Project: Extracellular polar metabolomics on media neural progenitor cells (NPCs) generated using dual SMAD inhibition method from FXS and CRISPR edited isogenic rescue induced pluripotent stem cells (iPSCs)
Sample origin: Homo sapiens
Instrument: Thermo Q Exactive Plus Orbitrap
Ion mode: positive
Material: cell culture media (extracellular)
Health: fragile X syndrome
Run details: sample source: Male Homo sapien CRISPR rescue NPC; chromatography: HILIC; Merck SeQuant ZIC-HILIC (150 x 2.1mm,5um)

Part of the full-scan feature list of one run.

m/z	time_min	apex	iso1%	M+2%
222.116	6.45	1.7e5	-	-
278.123	6.45	1.1e5	-	-
219.080	6.45	8.6e4	-	-
221.092	6.45	8.0e4	-	-
122.096	6.45	7.2e4	-	-
163.144	6.45	6.6e4	-	-
354.078	6.48	2.9e5	-	-
158.096	6.48	1.7e5	-	-
73.078	6.48	1.4e5	-	-
212.105	6.48	1.3e5	-	-
182.117	6.48	1.2e5	-	-
118.090	6.50	4.0e5	-	-
226.107	6.50	3.8e5	-	-
145.097	6.50	2.7e5	-	-
77.042	6.50	2.1e5	-	-
196.064	6.50	1.8e5	-	-
265.111	6.50	1.7e5	-	-
118.099	6.50	1.5e5	-	-
202.107	6.50	1.2e5	-	-
118.127	6.50	1.2e5	-	-
137.107	6.50	9.8e4	-	-
187.144	6.50	8.1e4	-	-
160.116	6.50	7.9e4	-	-
245.149	6.50	6.8e4	-	-
155.137	6.50	6.8e4	-	-
190.126	6.50	5.7e4	-	-
144.113	6.52	4.5e5	-	-
130.086	6.52	3.3e5	-	-
223.074	6.52	2.9e5	-	-
193.133	6.52	1.2e5	-	-
381.079	6.52	9.9e4	-	-
150.112	6.52	9.4e4	-	-
221.074	6.52	8.7e4	-	-
112.095	6.55	1.0e5	-	-
131.081	6.55	1.0e5	-	-
160.108	6.55	1.0e5	-	-
112.076	6.55	8.7e4	-	-
118.046	6.55	7.9e4	-	-
247.166	6.57	4.4e5	-	-
91.055	6.57	2.2e5	-	-
293.170	6.57	1.9e5	-	-
149.128	6.57	1.3e5	-	-
158.117	6.57	9.6e4	-	-
179.081	6.57	9.5e4	-	-
147.055	6.57	8.9e4	-	-
117.068	6.60	4.5e5	-	-
98.072	6.60	3.9e5	-	-
208.144	6.60	2.6e5	-	-
135.092	6.60	2.0e5	-	-
163.086	6.60	2.0e5	-	-
344.227	6.60	1.6e5	-	-
143.118	6.60	1.5e5	-	-
163.108	6.60	1.1e5	-	-
152.082	6.60	1.1e5	-	-
150.102	6.60	1.0e5	-	-
278.247	6.60	9.9e4	-	-
183.160	6.60	9.4e4	-	-
251.096	6.60	8.9e4	-	-
163.098	6.60	8.2e4	-	-
147.092	6.60	8.0e4	-	-
175.086	6.60	7.7e4	-	-
228.134	6.60	7.3e4	-	-
107.061	6.62	4.4e5	-	-
130.123	6.62	3.1e5	-	-
125.090	6.62	2.5e5	-	-
279.093	6.62	1.9e5	-	-
71.061	6.62	7.8e4	-	-
167.154	6.64	3.1e5	-	-
193.097	6.64	2.8e5	-	-
268.186	6.64	1.6e5	-	-
283.131	6.64	1.6e5	-	-
157.045	6.64	1.5e5	-	-
409.183	6.64	1.3e5	-	-
453.209	6.64	1.3e5	-	-
212.212	6.64	1.3e5	-	-
209.068	6.64	1.2e5	-	-
206.129	6.64	1.1e5	-	-
70.068	6.64	1.1e5	-	-
332.331	6.64	1.1e5	-	-
249.144	6.64	9.3e4	-	-
215.094	6.64	9.2e4	-	-
108.045	6.64	8.4e4	-	-
148.087	6.64	7.7e4	-	-
310.114	6.64	7.4e4	-	-
104.109	6.64	6.8e4	-	-
253.147	6.64	6.5e4	-	-
160.034	6.67	2.5e5	-	-
365.105	6.67	1.6e5	-	-
142.086	6.67	1.6e5	-	-
261.030	6.67	1.6e5	-	-
189.159	6.67	1.5e5	-	-
388.253	6.67	1.2e5	-	-
224.091	6.67	1.1e5	-	-
194.048	6.69	3.2e5	-	-
138.052	6.69	2.4e5	-	-
368.166	6.69	2.2e5	-	-
158.040	6.69	1.5e5	-	-
220.093	6.69	1.4e5	-	-
156.149	6.69	1.1e5	-	-
138.055	6.69	1.0e5	-	-
168.102	6.69	9.7e4	-	-
160.181	6.69	9.7e4	-	-
192.138	6.69	8.8e4	-	-
310.106	6.69	8.1e4	-	-
116.083	6.71	4.5e5	-	-
79.042	6.71	2.1e5	-	-
434.177	6.71	1.9e5	-	-
124.041	6.71	1.5e5	-	-
344.133	6.71	1.4e5	-	-
247.106	6.71	1.3e5	-	-
112.112	6.71	1.2e5	-	-
456.159	6.71	1.1e5	-	-
219.097	6.71	9.2e4	-	-
116.111	6.74	4.7e5	-	-
116.080	6.74	4.0e5	-	-
116.032	6.74	3.6e5	-	-
96.081	6.74	3.3e5	-	-
327.158	6.74	2.8e5	-	-
182.092	6.74	2.2e5	-	-
198.089	6.74	2.2e5	-	-
194.092	6.74	1.8e5	-	-
71.063	6.74	1.7e5	-	-
222.112	6.74	1.6e5	-	-
180.113	6.74	1.4e5	-	-
445.164	6.74	1.2e5	-	-
200.139	6.74	1.2e5	-	-
279.159	6.74	1.1e5	-	-
341.111	6.74	7.9e4	-	-
198.112	6.76	2.9e5	-	-
255.155	6.76	2.6e5	-	-
116.088	6.76	1.7e5	-	-
321.131	6.76	1.5e5	-	-
150.091	6.76	1.5e5	-	-
200.184	6.76	1.4e5	-	-
128.090	6.76	1.3e5	-	-
223.107	6.76	1.3e5	-	-
178.086	6.76	1.0e5	-	-
500.187	6.76	8.7e4	-	-
146.129	6.76	7.6e4	-	-
116.078	6.79	4.4e5	-	-
140.068	6.79	3.0e5	-	-
91.095	6.79	2.5e5	-	-
126.091	6.79	2.2e5	-	-
125.107	6.79	2.1e5	-	-
225.144	6.79	2.0e5	-	-
162.091	6.79	1.8e5	-	-
204.063	6.79	1.6e5	-	-
130.106	6.79	1.5e5	-	-
137.082	6.79	1.2e5	-	-
208.133	6.79	1.2e5	-	-
96.064	6.79	9.9e4	-	-
164.070	6.79	9.4e4	-	-
190.122	6.79	9.0e4	-	-
335.091	6.79	8.9e4	-	-
251.096	6.79	7.2e4	-	-
114.078	6.79	7.1e4	-	-
360.140	6.79	6.7e4	-	-
282.202	6.79	6.2e4	-	-
183.079	6.81	1.3e5	-	-
274.107	6.81	1.3e5	-	-
196.144	6.81	1.2e5	-	-
280.186	6.81	1.2e5	-	-
341.185	6.81	1.1e5	-	-
244.097	6.81	1.1e5	-	-
277.104	6.81	1.0e5	-	-
103.055	6.81	1.0e5	-	-
260.058	6.81	9.5e4	-	-
169.133	6.81	9.4e4	-	-
83.050	6.81	9.3e4	-	-
103.123	6.81	8.4e4	-	-
223.144	6.81	6.9e4	-	-
228.134	6.81	6.6e4	-	-
132.149	6.83	2.0e5	-	-
208.097	6.83	1.6e5	-	-
140.070	6.83	1.3e5	-	-
241.154	6.83	1.2e5	-	-
209.149	6.83	1.2e5	-	-
216.084	6.83	1.0e5	-	-
158.165	6.83	9.0e4	-	-
228.101	6.86	4.1e5	-	-
252.048	6.86	3.6e5	-	-
246.112	6.86	3.0e5	-	-
180.078	6.86	2.7e5	-	-
142.097	6.86	2.6e5	-	-
138.091	6.86	1.4e5	-	-
239.160	6.86	1.3e5	-	-
216.123	6.86	1.2e5	-	-
342.216	6.86	9.8e4	-	-
206.081	6.86	8.9e4	-	-
203.102	6.86	8.6e4	-	-
119.060	6.86	8.4e4	-	-
279.059	6.86	8.2e4	-	-
405.199	6.86	6.9e4	-	-
155.137	6.86	6.6e4	-	-
108.081	6.86	6.0e4	-	-
179.154	6.88	3.0e5	-	-
150.077	6.88	2.2e5	-	-
290.102	6.88	1.6e5	-	-
286.103	6.88	1.4e5	-	-
260.091	6.88	9.6e4	-	-
128.143	6.88	7.2e4	-	-
122.076	6.90	9.4e4	-	-
146.129	6.90	8.4e4	-	-
160.076	6.90	8.0e4	-	-
255.101	6.93	2.0e5	-	-
193.154	6.93	1.3e5	-	-
264.191	6.93	1.1e5	-	-
343.200	6.95	2.4e5	-	-
140.126	6.95	1.1e5	-	-
159.076	6.95	9.0e4	-	-
178.097	6.95	8.3e4	-	-
297.159	6.95	7.2e4	-	-
213.087	6.95	6.0e4	-	-
127.050	6.95	5.6e4	-	-
118.090	6.98	2.0e5	-	-
229.154	6.98	1.8e5	-	-
146.154	6.98	9.3e4	-	-
371.167	6.98	8.1e4	-	-
150.077	7.00	1.7e5	-	-
118.090	7.00	1.4e5	-	-
360.179	7.00	1.3e5	-	-
180.088	7.00	7.5e4	-	-
215.139	7.00	6.1e4	-	-
210.196	7.02	2.5e5	-	-
191.186	7.02	1.7e5	-	-
294.202	7.02	1.6e5	-	-
321.131	7.02	1.1e5	-	-
237.196	7.02	1.1e5	-	-
452.880	7.02	1.0e5	-	-
453.209	7.02	9.4e4	-	-
186.196	7.02	9.1e4	-	-
133.133	7.02	7.4e4	-	-
168.101	7.02	6.4e4	-	-
261.131	7.02	5.6e4	-	-
541.261	7.02	5.5e4	-	-
520.332	7.02	5.1e4	-	-
162.179	7.05	2.3e5	-	-
125.038	7.05	2.2e5	-	-
140.082	7.05	2.1e5	-	-
166.134	7.05	1.9e5	-	-
223.165	7.05	1.9e5	-	-
119.118	7.05	1.6e5	-	-
158.117	7.05	9.5e4	-	-
175.086	7.05	9.3e4	-	-
179.081	7.05	8.9e4	-	-
127.039	7.05	6.4e4	-	-
128.118	7.07	4.5e5	-	-
184.181	7.07	2.0e5	-	-
105.111	7.07	1.7e5	-	-
151.097	7.07	1.3e5	-	-
168.149	7.07	1.3e5	-	-
208.108	7.07	1.2e5	-	-
193.133	7.07	1.2e5	-	-
176.139	7.07	9.8e4	-	-
210.112	7.07	9.6e4	-	-
124.044	7.07	8.7e4	-	-
72.045	7.07	7.9e4	-	-
149.107	7.07	7.5e4	-	-
108.068	7.07	7.1e4	-	-
128.107	7.07	5.9e4	-	-
103.039	7.09	3.9e5	-	-
178.133	7.09	2.2e5	-	-
136.021	7.09	1.2e5	-	-
112.095	7.09	1.1e5	-	-
311.945	7.09	9.7e4	-	-
252.191	7.09	8.7e4	-	-
239.248	7.09	8.0e4	-	-
209.149	7.09	6.9e4	-	-
277.104	7.09	6.8e4	-	-
128.953	7.12	1.8e5	-	-
136.087	7.12	1.5e5	-	-
87.044	7.12	1.4e5	-	-
118.134	7.12	1.4e5	-	-
144.138	7.12	1.0e5	-	-
148.042	7.12	1.0e5	-	-
224.113	7.12	9.7e4	-	-
204.179	7.12	9.4e4	-	-
112.039	7.12	8.7e4	-	-
124.089	7.12	7.9e4	-	-
200.068	7.14	4.4e5	-	-
249.108	7.14	3.6e5	-	-
167.118	7.14	2.0e5	-	-
154.086	7.14	1.8e5	-	-
101.071	7.14	1.6e5	-	-
143.154	7.14	1.4e5	-	-
82.014	7.14	1.2e5	-	-
156.991	7.14	9.4e4	-	-
268.111	7.14	8.4e4	-	-
106.099	7.14	7.8e4	-	-
113.109	7.14	7.7e4	-	-
186.160	7.14	7.3e4	-	-
203.223	7.14	7.3e4	-	-
103.087	7.14	7.2e4	-	-
268.186	7.14	5.6e4	-	-
97.992	7.17	3.5e5	-	-
160.133	7.17	2.8e5	-	-
91.055	7.17	2.3e5	-	-
141.051	7.17	1.8e5	-	-
162.128	7.17	1.7e5	-	-
182.165	7.17	1.3e5	-	-
388.253	7.17	1.3e5	-	-
85.029	7.17	1.1e5	-	-
202.155	7.17	9.1e4	-	-
274.092	7.19	2.0e5	-	-
166.064	7.19	9.3e4	-	-
133.105	7.19	7.5e4	-	-
198.001	7.19	7.4e4	-	-
103.095	7.19	7.2e4	-	-
280.983	7.19	7.1e4	-	-
144.102	7.21	3.3e5	-	-
188.035	7.21	2.3e5	-	-
206.102	7.21	1.0e5	-	-
248.169	7.21	6.3e4	-	-
171.108	7.21	5.3e4	-	-
416.373	7.24	1.3e5	-	-
196.144	7.24	6.2e4	-	-
175.144	7.26	2.9e5	-	-
150.077	7.26	2.4e5	-	-
340.099	7.26	1.9e5	-	-
147.022	7.26	1.7e5	-	-
183.160	7.26	1.2e5	-	-
147.092	7.26	7.8e4	-	-
149.082	7.26	7.5e4	-	-
161.071	7.26	7.3e4	-	-
228.134	7.26	6.9e4	-	-
311.944	7.26	5.5e4	-	-
149.027	7.29	2.8e5	-	-
247.128	7.29	1.6e5	-	-
207.017	7.29	7.6e4	-	-
339.264	7.29	6.3e4	-	-
261.130	7.29	5.9e4	-	-
365.157	7.29	5.9e4	-	-
284.196	7.31	2.0e5	-	-
181.133	7.31	5.3e4	-	-
225.131	7.33	2.7e5	-	-
116.107	7.33	2.6e5	-	-
428.275	7.33	1.8e5	-	-
184.097	7.33	7.8e4	-	-
192.138	7.33	7.2e4	-	-
180.129	7.33	5.3e4	-	-
73.077	7.36	3.9e5	-	-
85.076	7.36	3.6e5	-	-
182.129	7.36	2.9e5	-	-
137.071	7.36	2.3e5	-	-
137.059	7.36	2.3e5	-	-
167.093	7.36	1.4e5	-	-
116.090	7.36	8.0e4	-	-
177.066	7.36	7.5e4	-	-
207.113	7.36	6.9e4	-	-
118.092	7.36	6.8e4	-	-
126.895	7.36	6.3e4	-	-
383.217	7.36	5.9e4	-	-
200.139	7.36	5.7e4	-	-
237.123	7.36	5.5e4	-	-
169.072	7.36	5.4e4	-	-
400.243	7.36	4.4e4	-	-
333.168	7.38	1.1e5	-	-
181.060	7.38	9.8e4	-	-
150.112	7.38	8.5e4	-	-
225.123	7.38	8.2e4	-	-
87.056	7.38	7.0e4	-	-
173.201	7.38	7.0e4	-	-
124.897	7.38	6.9e4	-	-
117.066	7.38	5.2e4	-	-
204.113	7.38	4.3e4	-	-
118.091	7.41	1.7e5	-	-
284.163	7.41	1.7e5	-	-
182.033	7.41	1.5e5	-	-
141.006	7.41	1.4e5	-	-
142.050	7.41	1.1e5	-	-
161.096	7.41	1.0e5	-	-
297.111	7.41	7.3e4	-	-
288.101	7.41	6.2e4	-	-
210.133	7.41	6.1e4	-	-
177.095	7.41	6.1e4	-	-
251.096	7.41	4.5e4	-	-
168.076	7.43	2.4e5	-	-
189.087	7.43	1.2e5	-	-
223.074	7.43	9.5e4	-	-
332.331	7.43	8.1e4	-	-
234.133	7.43	6.8e4	-	-
270.147	7.43	6.8e4	-	-
123.044	7.43	5.0e4	-	-
214.098	7.45	2.4e5	-	-
213.094	7.45	2.0e5	-	-
297.159	7.45	1.1e5	-	-
212.084	7.48	2.0e5	-	-
158.981	7.48	1.4e5	-	-
89.060	7.48	5.2e4	-	-
282.118	7.50	2.1e5	-	-
212.109	7.50	1.0e5	-	-
128.143	7.50	7.8e4	-	-
160.076	7.50	5.1e4	-	-
106.053	7.50	4.3e4	-	-
147.065	7.52	1.2e5	-	-
156.065	7.52	4.4e4	-	-
177.043	7.55	3.4e5	-	-
709.072	7.55	2.8e5	-	-
91.055	7.55	2.6e5	-	-
342.044	7.55	2.3e5	-	-
